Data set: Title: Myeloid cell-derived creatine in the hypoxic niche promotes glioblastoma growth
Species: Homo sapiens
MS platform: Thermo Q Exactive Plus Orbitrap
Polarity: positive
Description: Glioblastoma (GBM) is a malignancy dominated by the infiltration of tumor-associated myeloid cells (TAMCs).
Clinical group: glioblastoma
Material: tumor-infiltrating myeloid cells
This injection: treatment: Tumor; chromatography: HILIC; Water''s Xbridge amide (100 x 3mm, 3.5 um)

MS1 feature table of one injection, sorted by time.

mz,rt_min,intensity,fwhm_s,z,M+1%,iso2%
300.9337,16.84,1.1e4,24,-,-,-
102.1277,16.84,9.8e3,26,-,-,-
77.0709,16.87,9.6e4,22,-,-,-
126.0755,16.87,1.3e4,18,-,-,-
87.0998,16.87,1.3e4,38,-,-,-
106.0510,16.87,1.0e4,16,-,-,-
146.1591,16.91,2.2e4,20,-,-,-
374.3624,16.91,1.6e4,171,-,-,-
93.0447,16.91,1.1e4,30,-,-,-
80.0369,16.94,1.3e4,74,-,-,-
146.9803,16.97,1.4e4,14,-,-,-
214.1800,17.01,1.8e4,165,-,-,-
414.3209,17.01,1.7e4,24,-,-,-
168.8621,17.01,1.6e4,40,-,-,-
112.0757,17.01,1.6e4,193,-,-,-
141.1386,17.01,1.5e4,80,-,-,-
230.1498,17.01,1.4e4,26,-,-,-
202.1437,17.01,1.1e4,28,-,-,-
147.1714,17.01,1.1e4,10,-,-,-
174.1489,17.01,1.1e4,14,-,-,-
207.0781,17.04,2.1e4,70,-,-,-
134.1061,17.04,2.0e4,106,-,-,-
144.0478,17.04,1.1e4,56,-,-,-
164.1281,17.04,1.1e4,14,-,-,-
132.0768,17.08,1.7e4,20,-,-,-
180.0444,17.08,1.6e4,34,-,-,-
216.1595,17.08,1.1e4,24,-,-,-
83.0633,17.11,3.7e4,16,-,-,-
170.8543,17.11,2.4e4,165,-,-,-
245.0425,17.11,1.2e4,24,-,-,-
227.1025,17.11,1.0e4,14,-,-,-
113.1073,17.14,1.8e5,251,-,-,-
193.1547,17.14,1.2e5,20,-,-,-
196.9522,17.14,2.3e4,131,-,-,-
234.8339,17.14,2.1e4,133,-,-,-
202.0559,17.14,1.7e4,74,-,-,-
123.9715,17.14,1.5e4,52,-,-,-
254.9111,17.14,1.3e4,10,-,-,-
204.0867,17.18,1.5e4,30,-,-,-
151.1229,17.18,1.4e4,20,-,-,-
133.0858,17.21,1.1e4,8,-,-,-
158.0965,17.21,1.0e4,20,-,-,-
77.0709,17.24,8.4e4,14,-,-,-
133.0760,17.24,1.3e4,46,-,-,-
370.2947,17.24,1.1e4,10,-,-,-
146.0600,17.24,1.1e4,64,-,-,-
306.7871,17.28,1.6e4,10,-,-,-
310.1144,17.28,1.3e4,20,-,-,-
200.1110,17.28,1.3e4,66,-,-,-
280.2117,17.28,1.2e4,24,-,-,-
248.1856,17.28,1.2e4,16,-,-,-
300.9334,17.28,1.1e4,28,-,-,-
640.4612,17.28,1.1e4,26,-,-,-
162.0760,17.31,1.9e4,34,-,-,-
149.0808,17.31,1.4e4,26,-,-,-
338.1738,17.31,1.2e4,28,-,-,-
341.2178,17.31,1.1e4,14,-,-,-
89.0709,17.34,3.2e4,58,-,-,-
332.8846,17.34,1.3e4,22,-,-,-
218.8599,17.38,1.9e4,58,-,-,-
179.9944,17.38,1.3e4,20,-,-,-
260.0108,17.38,1.2e4,14,-,-,-
184.1331,17.38,1.0e4,14,-,-,-
477.3097,17.38,9.3e3,36,-,-,-
96.9277,17.41,1.5e4,8,-,-,-
154.8803,17.41,1.5e4,36,-,-,-
596.4358,17.41,1.4e4,12,-,-,-
180.0443,17.41,1.3e4,12,-,-,-
174.1489,17.41,1.3e4,34,-,-,-
240.9249,17.45,1.4e4,36,-,-,-
62.9819,17.45,1.4e4,28,-,-,-
188.1643,17.45,1.0e4,26,-,-,-
77.0709,17.48,8.6e4,18,-,-,-
126.0913,17.48,1.7e4,26,-,-,-
215.1576,17.48,1.5e4,68,-,-,-
106.9715,17.48,1.3e4,36,-,-,-
211.1077,17.48,9.4e3,20,-,-,-
146.1604,17.51,2.0e4,14,-,-,-
151.0616,17.51,1.8e4,229,-,-,-
229.1990,17.51,1.6e4,86,-,-,-
163.0865,17.51,1.4e4,36,-,-,-
341.0033,17.51,1.1e4,18,-,-,-
473.2644,17.51,1.1e4,10,-,-,-
195.9682,17.54,1.7e4,135,-,-,-
164.0819,17.54,1.7e4,143,-,-,-
280.2117,17.54,1.6e4,14,-,-,-
172.8515,17.54,1.6e4,153,-,-,-
185.0589,17.54,1.2e4,42,-,-,-
83.0687,17.54,1.1e4,18,-,-,-
90.0519,17.54,1.1e4,14,-,-,-
278.9550,17.58,2.7e4,54,-,-,-
306.2635,17.58,1.4e4,56,-,-,-
445.3350,17.58,1.3e4,24,-,-,-
240.1523,17.58,1.3e4,26,-,-,-
180.1130,17.58,1.3e4,24,-,-,-
341.2180,17.58,1.2e4,36,-,-,-
420.3185,17.58,1.2e4,30,-,-,-
640.4610,17.58,1.2e4,16,-,-,-
83.0643,17.61,1.6e4,26,-,-,-
124.0392,17.65,1.6e4,34,-,-,-
